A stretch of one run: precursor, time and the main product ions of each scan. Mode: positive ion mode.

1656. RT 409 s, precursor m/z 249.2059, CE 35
strong (>30%): 173.029 231.102
medium (5-30%): 101.078 114.955 117.079 148.139 170.138 175.043 203.142 205.139 213.094
weak (<5%): 193.159 221.067 232.095

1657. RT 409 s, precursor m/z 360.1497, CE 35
strong (>30%): 136.058 324.681 342.010 342.929
medium (5-30%): 119.080 130.147 198.166 227.062 283.247 289.161 300.022 306.965 316.333 330.652

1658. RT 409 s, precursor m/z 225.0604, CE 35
strong (>30%): 209.008
medium (5-30%): 207.096 211.025
weak (<5%): 197.042

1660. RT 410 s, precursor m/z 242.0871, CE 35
strong (>30%): 224.041 225.020
medium (5-30%): 189.001 206.818
weak (<5%): 198.134

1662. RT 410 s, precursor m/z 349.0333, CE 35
strong (>30%): 217.231 276.957 321.139 330.235 331.170
medium (5-30%): 261.210 275.168 283.219 288.910 290.832 302.769 317.037 319.026 339.900

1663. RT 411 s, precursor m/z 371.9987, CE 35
strong (>30%): 266.029 354.052 356.106
medium (5-30%): 210.049 250.109 251.197 281.836 330.736 336.167 342.112 353.426 355.118
weak (<5%): 253.025 325.019

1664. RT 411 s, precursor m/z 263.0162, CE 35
strong (>30%): 227.034 245.049
medium (5-30%): 130.061 147.121 148.121 185.020 217.111 228.075
weak (<5%): 129.124 174.184 199.091 209.073 235.095 246.110

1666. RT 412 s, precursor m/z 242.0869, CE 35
strong (>30%): 198.037 209.994 212.196 214.032 224.066 224.864
medium (5-30%): 180.191 194.190 196.113 203.104 206.071 211.089 221.819 232.975

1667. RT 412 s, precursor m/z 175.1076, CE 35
strong (>30%): 112.132 129.103
medium (5-30%): 157.082
weak (<5%): 70.069 115.106 116.148

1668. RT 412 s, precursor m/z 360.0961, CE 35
strong (>30%): 119.073 136.138 226.148 244.008 245.294 270.144 272.147 341.165 342.174 350.902
medium (5-30%): 177.997 227.053 314.061 324.035

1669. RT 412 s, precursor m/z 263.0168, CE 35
strong (>30%): 217.134 227.108 245.040
medium (5-30%): 130.103 148.181 185.167 199.137 203.177 228.153 246.000
weak (<5%): 86.114 129.158 172.089 209.142

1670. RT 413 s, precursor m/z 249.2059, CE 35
strong (>30%): 231.049
medium (5-30%): 115.117 117.056 120.146 148.169 170.085 173.086 203.050 205.151 206.233 208.077 213.124 232.013
weak (<5%): 221.106

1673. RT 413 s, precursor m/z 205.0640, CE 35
strong (>30%): 159.166 188.009

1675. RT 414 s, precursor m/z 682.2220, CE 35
strong (>30%): 501.892 519.810
medium (5-30%): 223.164 354.199 414.104 470.252 471.395 492.101 505.210 548.065 567.394 636.089 663.386 664.341

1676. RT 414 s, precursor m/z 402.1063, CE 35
strong (>30%): 287.970
medium (5-30%): 148.983 270.006 288.754 313.360 341.947 366.262 367.194 383.257 384.093 385.055
weak (<5%): 165.095 180.060 355.351

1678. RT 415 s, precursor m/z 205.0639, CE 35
strong (>30%): 159.089 188.005

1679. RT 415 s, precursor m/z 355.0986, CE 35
strong (>30%): 178.045

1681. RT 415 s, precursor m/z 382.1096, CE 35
strong (>30%): 313.916 364.122
medium (5-30%): 188.146 189.229 205.032 259.040 261.158 293.168 295.259 331.762 336.015 345.297 346.046 363.260

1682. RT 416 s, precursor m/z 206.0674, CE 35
strong (>30%): 160.085 189.020
medium (5-30%): 188.135

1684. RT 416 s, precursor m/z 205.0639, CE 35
strong (>30%): 159.036 188.045

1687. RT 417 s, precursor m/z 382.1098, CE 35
strong (>30%): 314.075
medium (5-30%): 205.219 363.931
weak (<5%): 253.164 261.156 292.168 350.145

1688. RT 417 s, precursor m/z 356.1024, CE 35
strong (>30%): 160.023 176.069 194.146 338.173
medium (5-30%): 132.145 178.131 179.128 267.080 268.151 310.853
weak (<5%): 118.071 130.991 156.147 166.165

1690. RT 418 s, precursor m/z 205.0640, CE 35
strong (>30%): 159.075 188.123
weak (<5%): 187.452

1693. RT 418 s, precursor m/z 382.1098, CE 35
strong (>30%): 314.056
medium (5-30%): 313.268 364.026
weak (<5%): 205.134 292.120 322.061

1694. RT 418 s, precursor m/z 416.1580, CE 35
strong (>30%): 166.114 271.135 317.989 325.982 327.905 328.736 398.118 399.199
medium (5-30%): 217.212 357.890 372.185 373.049 384.180 406.291

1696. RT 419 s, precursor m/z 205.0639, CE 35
strong (>30%): 159.053 188.057

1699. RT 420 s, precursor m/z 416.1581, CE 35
strong (>30%): 221.183 254.315 271.201 300.077 301.858 328.170 398.163 398.856
medium (5-30%): 175.125 217.219 296.099 326.992 371.221 384.188

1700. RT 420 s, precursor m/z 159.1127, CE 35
strong (>30%): 116.092 141.040 142.143
medium (5-30%): 131.110
weak (<5%): 126.984 135.822

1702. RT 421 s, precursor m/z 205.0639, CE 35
strong (>30%): 159.036 188.052

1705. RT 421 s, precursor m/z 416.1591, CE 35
strong (>30%): 271.249 328.057 356.930 384.406 385.956 397.954
medium (5-30%): 166.060 253.838 255.912 318.172 327.210 339.959 362.229 401.094

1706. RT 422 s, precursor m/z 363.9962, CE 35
strong (>30%): 152.147 273.965 303.945 320.109 345.958
medium (5-30%): 229.972 255.879 298.202 299.223 300.135 301.850 329.192 333.835 347.080

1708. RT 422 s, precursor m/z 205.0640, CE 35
strong (>30%): 159.085 188.013

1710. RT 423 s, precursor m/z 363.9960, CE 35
strong (>30%): 152.174 274.065 303.948 319.967 346.109
medium (5-30%): 230.100 255.971 257.788 298.158 300.178 301.938 329.153 333.904 347.129

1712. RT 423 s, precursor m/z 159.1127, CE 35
strong (>30%): 116.118 141.117
medium (5-30%): 97.053 103.137 115.071 117.014 131.049 142.143 144.150
weak (<5%): 99.111 127.132

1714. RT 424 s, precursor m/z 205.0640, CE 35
strong (>30%): 159.084 188.015

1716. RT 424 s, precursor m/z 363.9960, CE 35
strong (>30%): 152.085 304.053 319.914 346.009
medium (5-30%): 229.974 255.868 258.017 273.999 298.200 300.022 301.916 317.660 333.904 347.151

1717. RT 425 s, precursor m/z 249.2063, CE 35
strong (>30%): 114.967 173.070
medium (5-30%): 117.105 174.909 203.119 205.014 230.985
weak (<5%): 86.096 158.897 186.959 221.133 231.988

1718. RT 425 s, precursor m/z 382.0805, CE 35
strong (>30%): 178.139 314.064
medium (5-30%): 313.168 363.858
weak (<5%): 337.971

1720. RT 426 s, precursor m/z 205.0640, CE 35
strong (>30%): 159.056 188.044

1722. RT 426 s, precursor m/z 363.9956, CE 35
strong (>30%): 152.093 304.037 320.032 345.888
medium (5-30%): 230.120 255.994 258.015 274.089 300.105 301.953 318.196 329.128 333.891 347.059

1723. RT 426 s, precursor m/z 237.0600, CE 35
strong (>30%): 86.119 166.062
medium (5-30%): 151.085 167.147
weak (<5%): 191.085 219.071 221.118

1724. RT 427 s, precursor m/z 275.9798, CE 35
strong (>30%): 203.130 204.090 230.038 258.122
medium (5-30%): 159.132 185.820 211.959 214.091 231.900 240.168 245.878 247.254 248.071 257.256

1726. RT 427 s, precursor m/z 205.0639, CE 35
strong (>30%): 159.095 188.011

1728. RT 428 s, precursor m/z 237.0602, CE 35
strong (>30%): 166.104
medium (5-30%): 151.075 167.132
weak (<5%): 219.173 221.065

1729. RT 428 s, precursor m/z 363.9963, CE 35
strong (>30%): 152.137 319.984 345.872
medium (5-30%): 230.119 255.927 257.796 274.029 298.215 301.833 304.006 315.865 318.087 333.921 347.170

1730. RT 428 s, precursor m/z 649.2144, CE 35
strong (>30%): 272.098 327.026 333.401 343.036 514.691 516.158 543.011 551.046 556.882 578.977 596.495 602.859 608.676 617.114

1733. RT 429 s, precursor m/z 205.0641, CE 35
strong (>30%): 159.078 187.982

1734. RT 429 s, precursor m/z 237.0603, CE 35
strong (>30%): 166.124
medium (5-30%): 151.151 167.106
weak (<5%): 190.947 219.149 221.210

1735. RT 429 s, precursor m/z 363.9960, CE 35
strong (>30%): 152.080 274.072 301.857 320.059 345.923
medium (5-30%): 230.168 255.869 272.095 299.246 304.071 318.071 329.170 333.862 345.175

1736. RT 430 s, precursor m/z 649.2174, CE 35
strong (>30%): 537.273 555.789 584.389 605.039 631.328
medium (5-30%): 231.265 289.047 307.114 325.289 457.118 459.284 514.659 523.472 538.086

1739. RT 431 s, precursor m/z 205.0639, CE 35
strong (>30%): 159.089 188.003

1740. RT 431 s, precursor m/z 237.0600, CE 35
strong (>30%): 166.074
medium (5-30%): 151.186 167.033
weak (<5%): 190.963 221.115

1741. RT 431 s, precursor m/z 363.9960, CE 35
strong (>30%): 152.111 319.934 345.810
medium (5-30%): 229.924 231.054 257.866 271.910 274.235 276.090 299.693 301.887 304.061 317.740 333.843

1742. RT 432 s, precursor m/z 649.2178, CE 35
strong (>30%): 326.909 363.817 503.125 551.014 556.857 604.599 631.054
medium (5-30%): 362.749 419.128 458.127 475.384 501.194 537.366 561.212

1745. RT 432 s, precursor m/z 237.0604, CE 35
strong (>30%): 87.096 166.046
medium (5-30%): 151.127 167.146
weak (<5%): 190.973 219.026 221.114

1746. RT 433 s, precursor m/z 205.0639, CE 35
strong (>30%): 159.028 188.034

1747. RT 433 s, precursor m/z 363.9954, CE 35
strong (>30%): 152.119 320.130 345.750
medium (5-30%): 185.940 217.153 229.946 274.026 300.196 301.829 304.062 317.901 329.268 332.125 333.939

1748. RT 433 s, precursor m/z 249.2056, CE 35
strong (>30%): 115.016 173.028
medium (5-30%): 101.009 117.024 175.180 205.096 230.995
weak (<5%): 86.068 158.914 187.020 190.967 202.931 220.987

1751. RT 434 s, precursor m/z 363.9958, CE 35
strong (>30%): 152.182 304.084 320.064 345.892
medium (5-30%): 217.148 229.942 247.959 272.236 273.947 301.803 305.903 317.913 319.203 346.935

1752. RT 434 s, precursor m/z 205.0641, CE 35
strong (>30%): 159.089 188.054

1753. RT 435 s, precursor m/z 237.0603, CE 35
strong (>30%): 166.109
medium (5-30%): 151.127 167.121
weak (<5%): 190.817 219.231 221.206

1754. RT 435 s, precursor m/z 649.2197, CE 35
strong (>30%): 440.905 530.727 543.037 559.012 599.379 613.967 627.019 630.545 631.656
medium (5-30%): 341.006 457.116 502.310 556.814 587.168

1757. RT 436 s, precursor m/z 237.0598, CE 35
strong (>30%): 87.123 166.091
medium (5-30%): 151.097 167.197 221.118
weak (<5%): 191.016 219.050

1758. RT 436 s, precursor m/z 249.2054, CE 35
strong (>30%): 173.049
medium (5-30%): 117.061 175.082 231.099
weak (<5%): 101.109 205.082

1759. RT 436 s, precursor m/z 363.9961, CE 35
strong (>30%): 152.104 217.193 274.054 275.062 301.032 301.949 303.996 319.985 345.884
medium (5-30%): 211.945 320.858 333.896 345.248 354.653

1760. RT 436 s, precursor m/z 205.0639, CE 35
strong (>30%): 159.048 188.025

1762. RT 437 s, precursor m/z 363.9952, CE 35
strong (>30%): 152.126 217.258 274.035 275.784 303.926 317.901 320.029 346.171
medium (5-30%): 230.213 300.008 302.104 316.275 333.402 351.267

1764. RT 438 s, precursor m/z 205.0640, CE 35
strong (>30%): 159.058 188.051

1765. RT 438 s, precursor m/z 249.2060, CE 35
strong (>30%): 115.067 173.042
medium (5-30%): 101.078 117.021 174.976 231.035
weak (<5%): 159.051 202.932 205.151

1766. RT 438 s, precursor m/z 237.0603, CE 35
strong (>30%): 166.097
medium (5-30%): 151.125 167.162
weak (<5%): 191.010 219.192 221.069

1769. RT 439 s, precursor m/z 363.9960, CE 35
strong (>30%): 151.982 216.954 230.967 273.730 301.859 304.088 318.055 320.112 333.951 346.070 347.104
medium (5-30%): 292.147 342.247 349.996

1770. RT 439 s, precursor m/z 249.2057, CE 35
strong (>30%): 115.068 173.033
medium (5-30%): 101.044 117.040 175.086 230.970
weak (<5%): 191.054 203.007 205.054

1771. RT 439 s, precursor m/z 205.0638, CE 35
strong (>30%): 159.016 188.060
weak (<5%): 187.175

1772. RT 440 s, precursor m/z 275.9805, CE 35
strong (>30%): 203.931 229.908 257.788
medium (5-30%): 185.908 211.926 214.113 229.236 231.876 248.145 252.744
weak (<5%): 177.227 187.908 188.953 234.158

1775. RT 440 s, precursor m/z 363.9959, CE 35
strong (>30%): 152.192 274.032 301.870 303.884 317.994 319.946 345.835
medium (5-30%): 217.213 255.895 258.233 304.964 317.340 331.903 333.766

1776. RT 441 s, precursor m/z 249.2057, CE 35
strong (>30%): 115.034 172.997
medium (5-30%): 101.023 117.018 174.991 231.109
weak (<5%): 186.991 203.062 205.083

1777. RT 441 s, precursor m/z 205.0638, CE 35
strong (>30%): 159.053 188.027
weak (<5%): 187.158

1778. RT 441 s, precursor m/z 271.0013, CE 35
strong (>30%): 230.001 253.114
medium (5-30%): 109.104 147.149 184.096 198.958 225.078 226.077 229.157 235.132 240.931 243.152 252.097 262.320

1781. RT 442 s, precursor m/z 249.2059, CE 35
strong (>30%): 114.996 173.062
medium (5-30%): 101.082 117.077 175.080 231.003
weak (<5%): 159.178 202.916 205.021

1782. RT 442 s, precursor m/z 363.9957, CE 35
strong (>30%): 152.039 217.134 273.939 318.218 319.127 320.136 345.391 346.010
medium (5-30%): 230.075 271.923 302.043 334.214 347.011 355.422

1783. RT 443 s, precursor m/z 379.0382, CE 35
strong (>30%): 309.983 310.962
weak (<5%): 361.138

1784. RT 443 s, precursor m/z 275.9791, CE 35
strong (>30%): 204.000 229.875 258.087
medium (5-30%): 185.181 186.032 188.104 212.183 214.138 228.930 231.894 232.744 248.049 254.836 256.920

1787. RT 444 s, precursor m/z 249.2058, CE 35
strong (>30%): 115.061 173.047
medium (5-30%): 100.996 175.126 230.958
weak (<5%): 132.978 187.091 203.045 205.058

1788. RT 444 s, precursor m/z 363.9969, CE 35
strong (>30%): 152.028 216.983 274.012 303.965 318.062 320.115 346.153
medium (5-30%): 213.969 241.183 258.069 288.122 300.107 333.881 345.408

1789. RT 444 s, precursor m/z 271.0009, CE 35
strong (>30%): 147.155 230.044 253.122
medium (5-30%): 158.033 173.109 189.234 225.125 226.058 227.110 228.281 235.238 239.160 242.814 262.994

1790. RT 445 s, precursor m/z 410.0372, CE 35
strong (>30%): 260.922 262.099 263.218 291.957 342.036 364.044 391.023 392.028 395.094
medium (5-30%): 264.106 290.965 303.079 321.029 321.971

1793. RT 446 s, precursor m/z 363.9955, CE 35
strong (>30%): 152.112 217.109 273.960 319.137 320.042 346.073
medium (5-30%): 230.176 257.726 259.941 301.689 304.058 317.990 333.849 345.056

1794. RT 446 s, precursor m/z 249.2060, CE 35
strong (>30%): 115.026 173.030
medium (5-30%): 100.961 117.131 175.103 203.020 205.055 231.073
weak (<5%): 187.080

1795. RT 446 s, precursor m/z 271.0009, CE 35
strong (>30%): 230.128 253.135
medium (5-30%): 109.104 147.068 184.112 211.107 225.112 225.908 226.976 235.111 240.923 248.063 254.208 261.916

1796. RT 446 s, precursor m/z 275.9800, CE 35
strong (>30%): 186.013 204.017 230.140 257.216 258.071
medium (5-30%): 173.987 212.025 214.036 218.992 226.862 232.072 245.857 247.974 260.885

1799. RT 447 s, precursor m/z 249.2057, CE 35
strong (>30%): 114.966 173.202
medium (5-30%): 117.099 175.083 186.977 202.991 205.033 230.952
weak (<5%): 86.032 101.054 159.004 193.068 221.159 232.166

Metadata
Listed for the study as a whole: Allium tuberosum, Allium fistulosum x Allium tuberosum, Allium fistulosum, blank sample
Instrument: LTQ-FT (Thermo Fisher Scientific)
This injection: tissue: leaf; cultivar: Nakamidori; organism: Allium fistulosum x Allium tuberosum
Dataset: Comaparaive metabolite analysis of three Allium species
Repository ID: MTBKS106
